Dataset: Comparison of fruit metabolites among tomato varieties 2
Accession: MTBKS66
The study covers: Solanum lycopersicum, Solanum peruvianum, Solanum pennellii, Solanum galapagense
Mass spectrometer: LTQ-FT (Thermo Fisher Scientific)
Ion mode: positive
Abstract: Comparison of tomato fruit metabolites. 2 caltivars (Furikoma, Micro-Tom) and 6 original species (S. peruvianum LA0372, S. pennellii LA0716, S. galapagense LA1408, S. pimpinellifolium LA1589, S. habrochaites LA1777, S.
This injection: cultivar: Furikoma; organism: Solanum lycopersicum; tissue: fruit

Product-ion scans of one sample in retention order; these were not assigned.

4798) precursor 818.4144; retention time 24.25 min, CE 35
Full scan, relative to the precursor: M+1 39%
308.306 (5)
472.314 (7)
554.313 (4)
571.319 (6)
642.449 (4)
665.991 (18)
679.784 (35)
680.488 (18)
688.019 (9)
722.477 (10)
727.629 (9)
736.578 (87)
744.307 (14)
764.194 (4)
769.255 (4)
777.780 (40)
778.514 (17)
786.541 (100)
792.586 (4)
800.767 (8)
801.586 (13)
808.413 (4)

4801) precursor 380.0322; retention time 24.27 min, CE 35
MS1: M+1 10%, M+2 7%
311.955 (100)

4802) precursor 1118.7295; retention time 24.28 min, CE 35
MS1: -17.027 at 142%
609.560 (66)
694.336 (49)
855.081 (32)
1033.421 (100)

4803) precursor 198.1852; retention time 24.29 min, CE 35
71.105 (10)
72.060 (22)
79.048 (18)
81.000 (57)
81.984 (4)
83.101 (100)
86.105 (15)
91.069 (7)
93.112 (41)
97.103 (96)
98.019 (3)
99.097 (3)
107.117 (65)
111.070 (48)
114.156 (37)
125.157 (22)
128.133 (36)
154.115 (3)
169.983 (2)
180.125 (22)
181.153 (16)

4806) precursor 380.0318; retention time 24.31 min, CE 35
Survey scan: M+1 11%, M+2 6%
311.954 (100)

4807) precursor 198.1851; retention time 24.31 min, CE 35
81.063 (53)
83.091 (100)
88.081 (5)
91.052 (3)
93.088 (34)
96.068 (5)
97.091 (79)
107.074 (56)
110.046 (5)
111.147 (43)
114.153 (44)
123.160 (4)
124.113 (9)
128.150 (24)
139.080 (9)
156.188 (14)
163.206 (22)
180.216 (20)
181.020 (12)

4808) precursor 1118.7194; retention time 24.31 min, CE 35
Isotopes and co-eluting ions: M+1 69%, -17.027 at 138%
1086.069 (100)
1100.532 (70)

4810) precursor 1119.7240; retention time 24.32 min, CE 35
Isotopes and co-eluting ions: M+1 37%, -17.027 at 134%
664.459 (100)
668.297 (59)
723.254 (37)
921.438 (21)
1069.037 (67)

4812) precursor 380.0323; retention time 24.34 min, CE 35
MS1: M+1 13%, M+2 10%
311.948 (100)

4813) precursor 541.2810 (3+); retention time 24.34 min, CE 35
456.249 (3)
482.063 (4)
491.398 (24)
497.932 (7)
509.684 (16)
524.756 (2)
525.640 (7)
582.882 (5)
626.273 (4)
680.065 (11)
736.276 (100)
736.905 (87)
808.379 (3)

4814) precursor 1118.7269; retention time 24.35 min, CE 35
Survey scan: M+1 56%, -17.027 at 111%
928.295 (76)
956.565 (100)
970.636 (91)
999.647 (35)
1100.033 (28)

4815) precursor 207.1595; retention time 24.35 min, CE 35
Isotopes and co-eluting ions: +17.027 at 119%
89.126 (22)
101.102 (2)
107.032 (2)
119.035 (2)
145.052 (35)
151.088 (100)
179.151 (3)
189.219 (7)

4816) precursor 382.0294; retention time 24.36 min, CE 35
313.871 (100)

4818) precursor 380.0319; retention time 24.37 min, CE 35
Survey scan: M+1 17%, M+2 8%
311.937 (100)

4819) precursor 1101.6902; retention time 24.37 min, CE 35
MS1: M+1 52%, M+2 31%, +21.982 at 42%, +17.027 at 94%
339.159 (8)
485.225 (25)
486.313 (17)
487.327 (6)
504.311 (6)
514.278 (4)
607.210 (8)
608.273 (10)
647.275 (18)
648.333 (26)
665.287 (70)
666.307 (100)
834.304 (4)
874.295 (4)
892.486 (7)
893.312 (5)
971.418 (7)
989.457 (7)
1044.059 (18)
1044.664 (19)
1074.525 (7)
1084.552 (51)

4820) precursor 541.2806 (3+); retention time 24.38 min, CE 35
491.287 (12)
497.914 (4)
509.704 (9)
525.537 (7)
582.853 (3)
680.048 (5)
736.487 (100)
737.375 (3)

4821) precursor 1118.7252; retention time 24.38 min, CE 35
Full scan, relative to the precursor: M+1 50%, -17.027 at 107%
681.905 (19)
722.364 (25)
765.228 (57)
1082.440 (100)
1100.117 (46)

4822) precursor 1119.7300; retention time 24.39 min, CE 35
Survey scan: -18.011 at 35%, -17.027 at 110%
776.390 (60)
793.160 (73)
957.269 (100)

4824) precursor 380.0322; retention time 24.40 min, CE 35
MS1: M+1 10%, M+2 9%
311.955 (100)

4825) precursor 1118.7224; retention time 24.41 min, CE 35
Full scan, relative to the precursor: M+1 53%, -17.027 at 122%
583.480 (100)
739.644 (42)

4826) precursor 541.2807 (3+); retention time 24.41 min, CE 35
491.415 (14)
497.867 (3)
509.773 (9)
525.649 (5)
680.063 (5)
736.529 (100)
737.497 (3)

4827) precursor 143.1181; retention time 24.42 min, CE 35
71.036 (9)
82.954 (4)
85.083 (3)
97.030 (9)
99.030 (3)
102.014 (69)
115.131 (5)
120.020 (5)
125.099 (100)
133.899 (2)

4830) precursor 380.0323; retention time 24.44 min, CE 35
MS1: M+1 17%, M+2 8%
311.973 (100)

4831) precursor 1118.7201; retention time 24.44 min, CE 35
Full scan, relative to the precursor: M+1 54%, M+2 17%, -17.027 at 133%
521.570 (66)
665.315 (82)
1060.189 (98)
1063.884 (100)

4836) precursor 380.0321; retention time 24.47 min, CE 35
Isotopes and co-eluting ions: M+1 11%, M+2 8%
311.955 (100)

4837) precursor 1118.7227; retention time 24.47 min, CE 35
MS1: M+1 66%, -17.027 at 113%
857.696 (100)
1082.744 (69)

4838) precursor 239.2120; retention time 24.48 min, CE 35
79.035 (6)
88.125 (5)
88.974 (5)
91.070 (7)
95.020 (9)
117.026 (14)
123.029 (8)
131.163 (25)
133.130 (100)
142.102 (10)
167.106 (27)
177.200 (8)
179.189 (14)
180.164 (11)
181.136 (18)
197.115 (2)
204.192 (2)
208.187 (4)
209.249 (4)
211.010 (4)
221.134 (62)
224.184 (33)

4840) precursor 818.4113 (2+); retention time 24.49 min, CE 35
472.347 (8)
571.266 (6)
666.060 (17)
679.997 (58)
722.565 (11)
727.728 (5)
736.628 (69)
744.437 (15)
777.338 (9)
778.075 (49)
786.618 (100)
800.789 (10)
801.553 (8)
994.432 (8)
1065.490 (15)
1066.505 (7)
1136.549 (6)
1164.545 (45)
1165.534 (20)
1221.451 (11)
1222.519 (5)
1358.507 (7)

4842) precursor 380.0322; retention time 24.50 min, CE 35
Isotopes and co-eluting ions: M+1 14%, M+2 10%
311.946 (100)

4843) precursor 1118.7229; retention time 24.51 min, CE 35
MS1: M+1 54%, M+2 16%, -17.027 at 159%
819.734 (56)
1002.399 (72)
1032.952 (79)
1074.699 (100)

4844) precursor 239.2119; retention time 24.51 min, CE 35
111.096 (16)
113.065 (9)
123.095 (10)
133.177 (100)
151.119 (8)
155.016 (8)
160.993 (11)
165.878 (7)
175.169 (10)
178.085 (9)
178.884 (9)
183.087 (12)
194.072 (10)
197.036 (10)
198.042 (42)
201.878 (12)
203.014 (20)
209.091 (6)
218.272 (48)
221.213 (97)
224.023 (17)
234.202 (35)

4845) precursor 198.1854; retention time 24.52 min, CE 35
81.064 (59)
83.097 (96)
85.082 (6)
91.127 (5)
93.089 (32)
97.042 (100)
99.129 (7)
110.135 (3)
114.089 (30)
121.159 (55)
123.159 (5)
142.126 (9)
180.146 (16)
181.149 (6)

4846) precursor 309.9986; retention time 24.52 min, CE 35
175.018 (2)
177.133 (5)
202.100 (8)
204.013 (18)
208.106 (6)
209.113 (5)
210.104 (3)
211.139 (3)
224.999 (3)
240.038 (3)
244.035 (26)
245.954 (59)
247.022 (9)
267.945 (39)
281.992 (100)

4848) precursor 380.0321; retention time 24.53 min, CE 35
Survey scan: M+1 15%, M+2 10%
311.935 (100)

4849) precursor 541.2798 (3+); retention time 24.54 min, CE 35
491.310 (13)
497.893 (3)
509.685 (10)
525.783 (6)
680.053 (5)
736.532 (100)
737.409 (3)

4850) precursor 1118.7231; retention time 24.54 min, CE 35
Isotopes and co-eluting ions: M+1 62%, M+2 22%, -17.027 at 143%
795.669 (100)

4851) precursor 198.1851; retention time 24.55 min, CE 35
71.105 (26)
72.070 (29)
79.064 (50)
81.066 (64)
84.024 (3)
90.981 (3)
95.080 (92)
96.066 (5)
98.042 (6)
100.129 (70)
107.089 (100)
109.096 (14)
121.121 (92)
126.067 (3)
128.149 (65)
135.129 (19)
137.008 (3)
138.104 (5)
139.145 (11)
151.998 (3)
154.143 (7)
180.214 (35)

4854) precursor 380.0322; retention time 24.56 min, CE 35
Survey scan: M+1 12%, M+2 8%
311.921 (100)

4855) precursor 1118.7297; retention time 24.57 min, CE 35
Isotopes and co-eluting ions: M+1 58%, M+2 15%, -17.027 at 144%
552.927 (100)
665.023 (71)
938.076 (36)
1059.370 (55)
1090.873 (42)

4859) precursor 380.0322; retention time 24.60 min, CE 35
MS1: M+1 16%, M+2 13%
311.906 (100)

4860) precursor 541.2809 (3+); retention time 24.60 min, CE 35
491.353 (12)
497.898 (3)
509.737 (10)
525.637 (7)
679.999 (5)
736.508 (100)

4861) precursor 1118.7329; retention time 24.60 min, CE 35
989.220 (83)
1092.852 (100)

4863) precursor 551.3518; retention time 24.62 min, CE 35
173.019 (3)
185.070 (9)
210.185 (18)
211.141 (11)
243.254 (7)
324.334 (100)
390.377 (5)
405.043 (4)
412.252 (9)
413.798 (5)
422.092 (7)
438.273 (16)
461.656 (4)
472.360 (4)
485.568 (7)
494.845 (16)
499.553 (6)
505.723 (8)
507.280 (4)
533.005 (7)
536.262 (5)
537.153 (4)

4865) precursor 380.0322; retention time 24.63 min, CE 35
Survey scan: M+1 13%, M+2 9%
311.903 (100)

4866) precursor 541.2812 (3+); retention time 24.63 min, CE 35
491.359 (13)
497.687 (3)
509.651 (9)
525.477 (6)
680.015 (3)
736.529 (100)

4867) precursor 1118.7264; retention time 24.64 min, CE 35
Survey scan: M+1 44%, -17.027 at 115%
861.669 (100)

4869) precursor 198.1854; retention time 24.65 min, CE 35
67.030 (18)
81.081 (54)
86.080 (18)
97.082 (100)
99.052 (6)
111.132 (36)
121.142 (50)
123.044 (7)
124.099 (7)
125.102 (19)
135.172 (12)
138.167 (7)
139.139 (7)
152.127 (3)
156.199 (13)
157.059 (3)

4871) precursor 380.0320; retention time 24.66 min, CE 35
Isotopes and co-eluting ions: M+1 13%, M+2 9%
311.919 (100)

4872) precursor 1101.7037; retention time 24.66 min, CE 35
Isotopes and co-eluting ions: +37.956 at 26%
339.284 (6)
391.307 (7)
485.414 (15)
486.322 (15)
487.267 (7)
607.290 (4)
608.264 (10)
632.486 (4)
633.386 (4)
647.321 (17)
648.235 (23)
665.227 (52)
666.184 (100)
745.235 (3)
746.260 (6)
892.231 (17)
893.362 (11)
971.404 (7)
989.405 (6)
1044.314 (23)
1074.497 (6)
1084.585 (46)

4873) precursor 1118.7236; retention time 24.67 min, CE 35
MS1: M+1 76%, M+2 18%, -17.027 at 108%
955.133 (100)
956.126 (44)
1013.260 (35)

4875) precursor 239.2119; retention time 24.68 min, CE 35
76.923 (9)
95.052 (7)
119.113 (10)
122.949 (6)
143.092 (16)
146.900 (7)
151.082 (6)
158.120 (6)
159.183 (9)
169.124 (11)
193.171 (13)
195.087 (7)
197.193 (22)
200.921 (6)
203.041 (27)
204.080 (11)
211.261 (26)
221.036 (100)
222.233 (39)
223.974 (10)
227.046 (18)
230.099 (6)

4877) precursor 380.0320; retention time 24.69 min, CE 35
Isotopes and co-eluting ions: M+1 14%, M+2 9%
311.936 (100)

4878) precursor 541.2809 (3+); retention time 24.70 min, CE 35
491.397 (11)
497.967 (4)
509.648 (8)
525.634 (7)
582.848 (3)
679.789 (3)
680.437 (3)
736.521 (100)
737.416 (3)

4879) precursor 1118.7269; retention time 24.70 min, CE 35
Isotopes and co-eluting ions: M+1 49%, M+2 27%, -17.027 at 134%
487.240 (50)
699.394 (100)
892.689 (31)
955.477 (60)

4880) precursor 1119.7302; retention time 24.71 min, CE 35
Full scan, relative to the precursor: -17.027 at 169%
598.473 (27)
635.373 (100)
796.428 (33)
849.479 (15)
962.728 (40)

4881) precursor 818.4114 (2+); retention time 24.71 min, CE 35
455.051 (7)
666.092 (21)
680.018 (49)
722.708 (11)
736.278 (46)
736.899 (16)
744.241 (8)
744.915 (9)
777.789 (36)
778.490 (17)
786.548 (100)
801.041 (15)
801.975 (7)
808.471 (5)
994.466 (10)
1065.621 (19)
1066.589 (7)
1164.528 (37)
1165.525 (15)
1221.503 (14)
1222.488 (7)
1358.608 (6)

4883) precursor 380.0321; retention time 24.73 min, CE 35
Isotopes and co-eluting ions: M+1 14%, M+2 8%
311.945 (100)

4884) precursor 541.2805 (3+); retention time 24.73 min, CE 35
491.366 (13)
497.889 (4)
509.665 (9)
525.624 (6)
582.831 (3)
679.972 (5)
736.537 (100)

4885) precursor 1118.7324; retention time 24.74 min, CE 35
816.438 (79)
920.344 (100)
963.405 (38)

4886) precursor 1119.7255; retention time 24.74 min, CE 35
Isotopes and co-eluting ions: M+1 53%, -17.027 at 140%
452.423 (67)
697.612 (40)
795.423 (70)
1100.966 (100)

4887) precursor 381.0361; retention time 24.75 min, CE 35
312.004 (33)
312.999 (100)

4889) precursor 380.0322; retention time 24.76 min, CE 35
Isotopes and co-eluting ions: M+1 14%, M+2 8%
311.937 (100)

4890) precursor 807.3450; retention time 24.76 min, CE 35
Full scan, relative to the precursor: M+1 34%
522.262 (2)
608.174 (2)
613.245 (20)
634.161 (4)
636.245 (3)
645.190 (14)
652.211 (10)
666.187 (6)
684.093 (13)
695.173 (4)
721.181 (4)
731.266 (6)
739.301 (7)
757.227 (62)
771.121 (3)
775.194 (100)
789.171 (36)
